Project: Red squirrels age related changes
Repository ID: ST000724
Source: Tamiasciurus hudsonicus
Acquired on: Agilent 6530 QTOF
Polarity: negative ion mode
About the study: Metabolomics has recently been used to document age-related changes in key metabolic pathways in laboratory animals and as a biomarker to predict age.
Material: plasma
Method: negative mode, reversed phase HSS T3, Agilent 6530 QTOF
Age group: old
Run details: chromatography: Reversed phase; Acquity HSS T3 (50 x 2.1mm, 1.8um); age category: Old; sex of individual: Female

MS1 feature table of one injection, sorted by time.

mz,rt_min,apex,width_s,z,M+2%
509.239,12.40,2.6e3,5,1,19
525.234,12.41,3.7e3,6,1,-
214.144,12.44,1.5e3,5,-,-
178.977,12.45,2.5e3,603,-,-
213.114,12.45,2.1e3,6,-,-
171.104,12.45,1.9e3,4,-,-
341.125,12.45,2.6e3,7,1,-
171.101,12.45,1.6e3,6,-,-
527.250,12.47,4.4e3,5,1,-
445.190,12.48,1.3e3,11,1,-
417.196,12.57,3.4e3,11,1,-
355.140,12.60,2.3e3,5,1,-
345.129,12.60,1.6e3,4,-,-
171.102,12.62,2.7e3,5,1,-
427.163,12.62,2.1e3,5,1,-
269.839,12.64,1.3e3,28,-,-
513.269,12.67,1.4e3,5,-,-
201.112,12.68,1.3e3,6,-,-
130.947,12.69,1.5e3,4,-,-
275.183,12.69,1.2e3,4,-,-
541.265,12.70,3.1e3,5,-,-
511.254,12.71,2.2e3,5,1,-
273.169,12.72,1.8e3,6,-,-
525.234,12.73,3.7e3,6,1,-
527.249,12.77,2.0e3,6,1,-
219.847,12.78,1.6e3,23,-,-
507.224,12.79,5.8e3,5,1,-
359.172,12.79,1.6e3,6,-,-
423.203,12.81,5.3e3,5,1,-
413.174,12.81,3.3e3,5,1,48
265.851,12.81,1.5e3,81,-,-
511.254,12.86,1.3e3,5,1,-
229.144,12.88,2.8e3,5,-,-
130.950,12.89,1.9e3,14,-,-
525.234,12.91,3.0e3,5,1,-
219.849,12.92,1.4e3,7,-,-
157.087,12.94,3.4e3,6,-,-
509.239,12.94,3.1e3,6,1,-
259.816,12.95,1.3e3,43,-,-
283.154,12.96,1.6e3,6,-,-
385.170,12.98,2.1e3,8,-,-
173.118,12.99,6.0e3,5,-,-
201.113,12.99,2.4e3,6,-,-
273.169,13.01,3.0e3,6,-,-
207.051,13.01,1.2e3,23,-,-
303.140,13.07,1.2e3,8,-,-
313.166,13.08,2.4e3,8,-,-
385.183,13.08,2.1e3,5,1,-
236.096,13.08,1.6e3,13,-,-
134.867,13.09,1.9e3,72,-,-
335.161,13.11,1.3e3,12,-,-
511.255,13.13,2.4e3,5,1,-
507.224,13.15,5.8e3,5,1,-
331.148,13.16,3.6e3,6,1,-
445.207,13.16,2.7e3,5,-,-
201.113,13.18,6.9e3,5,1,-
537.234,13.20,2.5e3,5,1,14
415.179,13.20,1.4e3,12,1,-
242.945,13.27,1.7e3,42,-,-
201.118,13.27,1.4e3,4,-,-
227.091,13.28,3.5e3,6,1,-
217.062,13.28,1.5e3,6,-,-
200.129,13.29,4.0e3,5,-,-
217.059,13.30,1.3e3,7,-,-
317.117,13.32,1.2e3,6,-,-
190.928,13.34,2.0e3,171,-,-
213.112,13.34,1.7e3,4,-,-
130.949,13.38,1.7e3,36,-,-
209.834,13.40,1.4e3,38,-,-
229.109,13.41,5.7e3,6,1,-
185.118,13.41,3.3e3,6,-,-
297.098,13.41,2.2e3,4,-,-
287.068,13.41,1.3e3,6,-,-
427.163,13.44,2.4e3,5,1,-
385.170,13.45,1.5e3,14,-,-
441.177,13.46,3.2e3,5,1,20
291.144,13.46,1.3e3,6,-,-
269.840,13.46,1.3e3,25,-,-
188.950,13.46,1.3e3,11,-,-
171.102,13.46,1.3e3,5,-,-
221.845,13.46,1.2e3,5,-,-
127.113,13.48,1.3e3,5,-,-
205.940,13.50,1.7e3,7,-,-
203.128,13.50,1.6e3,6,-,-
207.935,13.51,2.2e3,8,-,-
190.934,13.51,2.0e3,10,-,-
271.154,13.54,1.4e3,5,1,-
401.208,13.56,5.1e3,5,1,32
411.239,13.57,6.2e3,5,1,-
530.280,13.57,2.4e3,7,1,-
422.181,13.58,1.3e3,4,-,-
405.192,13.60,5.5e3,4,1,5
273.170,13.60,3.0e3,8,1,-
255.822,13.61,3.3e3,157,-,-
413.184,13.61,2.9e3,5,-,-
257.819,13.63,3.3e3,157,-,-
381.161,13.63,1.9e3,5,-,-
259.816,13.63,1.4e3,16,-,-
205.839,13.64,4.4e3,157,-,-
217.865,13.65,1.3e3,67,-,-
171.102,13.67,4.7e3,5,1,-
173.117,13.67,1.9e3,5,-,-
237.076,13.67,1.4e3,6,-,-
513.271,13.68,6.1e3,7,1,9
127.113,13.68,4.0e3,5,1,-
445.204,13.68,1.6e3,5,-,-
199.133,13.69,1.8e3,5,-,-
146.940,13.69,1.3e3,14,-,-
359.172,13.71,4.1e3,6,1,-
213.113,13.72,1.5e3,7,-,-
209.117,13.72,1.3e3,5,-,-
511.255,13.73,3.5e3,5,1,-
309.903,13.73,2.2e3,8,-,-
149.060,13.73,2.0e3,6,-,-
279.019,13.73,1.8e3,5,-,-
217.048,13.74,2.8e3,5,-,-
311.899,13.74,2.2e3,7,-,-
186.121,13.76,1.3e3,6,-,-
197.118,13.76,2.8e3,5,-,-
207.048,13.80,1.3e3,2,-,-
387.202,13.81,5.3e3,6,1,-
375.182,13.84,1.2e3,10,-,-
493.244,13.87,4.1e3,5,1,14
236.078,13.89,1.7e3,17,-,-
221.845,13.89,1.4e3,5,-,-
271.834,13.89,1.3e3,24,-,-
385.187,13.91,4.8e3,5,1,-
223.133,13.92,1.7e3,11,-,-
207.050,13.92,1.3e3,24,-,-
207.931,13.98,1.5e3,34,-,-
381.226,14.01,1.7e3,5,-,-
263.072,14.01,2.0e3,5,-,-
225.114,14.01,1.7e3,12,-,-
424.198,14.03,3.6e3,6,-,-
265.143,14.03,1.3e3,9,-,-
331.194,14.03,1.2e3,5,-,-
493.156,14.04,1.5e3,5,1,-
217.864,14.04,1.3e3,4,-,-
281.139,14.06,5.1e3,5,1,-
242.945,14.06,1.6e3,12,-,-
229.144,14.07,3.3e3,5,-,-
690.302,14.07,1.5e3,3,-,-
689.302,14.09,4.1e3,8,1,11
385.186,14.11,1.6e3,4,1,-
509.238,14.11,1.3e3,10,-,-
709.269,14.12,2.0e3,5,1,-
343.141,14.12,1.6e3,8,-,-
561.232,14.13,1.6e3,5,-,-
431.227,14.15,1.5e3,5,1,-
427.205,14.16,2.9e3,3,-,-
134.864,14.16,1.8e3,4,-,-
225.111,14.16,1.3e3,7,-,-
248.963,14.16,1.2e3,5,-,-
146.938,14.20,1.2e3,21,-,-
491.228,14.21,1.8e3,5,1,-
273.168,14.21,1.8e3,6,1,-
231.160,14.23,2.4e3,5,1,-
207.139,14.23,1.9e3,5,-,-
967.004,14.25,1.8e3,372,-,-
271.102,14.27,1.7e3,5,-,-
255.822,14.29,3.6e3,303,-,-
269.839,14.29,1.5e3,33,-,-
134.867,14.33,1.6e3,12,-,-
213.113,14.35,1.6e3,5,-,-
228.160,14.36,2.3e3,5,-,-
253.112,14.36,1.4e3,5,-,-
667.333,14.37,2.5e3,17,-,-
269.837,14.37,1.4e3,5,-,-
271.835,14.37,1.3e3,31,-,-
711.285,14.38,1.6e3,7,1,-
427.197,14.41,2.5e3,6,1,22
252.073,14.41,1.4e3,19,-,-
614.331,14.42,1.7e3,8,-,-
146.938,14.43,1.4e3,12,-,-
248.960,14.46,1.3e3,40,-,-
493.244,14.47,2.2e3,4,1,-
173.118,14.49,2.1e3,6,-,-
634.299,14.50,1.3e3,5,1,-
387.202,14.51,1.4e3,5,1,-
511.254,14.54,2.6e3,9,1,-
161.045,14.56,1.5e3,57,-,-
507.223,14.56,2.4e3,5,1,-
493.243,14.57,1.2e3,7,-,-
377.197,14.60,3.3e3,6,1,-
347.186,14.61,2.5e3,5,-,-
281.142,14.61,1.4e3,2,-,-
608.284,14.62,2.1e3,5,1,-
614.330,14.62,1.9e3,6,1,-
527.250,14.63,5.1e3,4,1,11
509.238,14.63,1.5e3,6,1,-
528.252,14.63,1.3e3,7,1,-
533.224,14.65,1.6e3,5,1,-
288.620,14.66,1.5e3,42,-,-
229.144,14.66,2.5e3,7,-,-
239.128,14.70,2.1e3,5,1,-
134.866,14.71,1.6e3,26,-,-
623.257,14.73,1.5e3,4,1,-
265.852,14.75,1.8e3,205,-,-
207.931,14.76,1.6e3,54,-,-
527.251,14.77,2.2e3,8,-,-
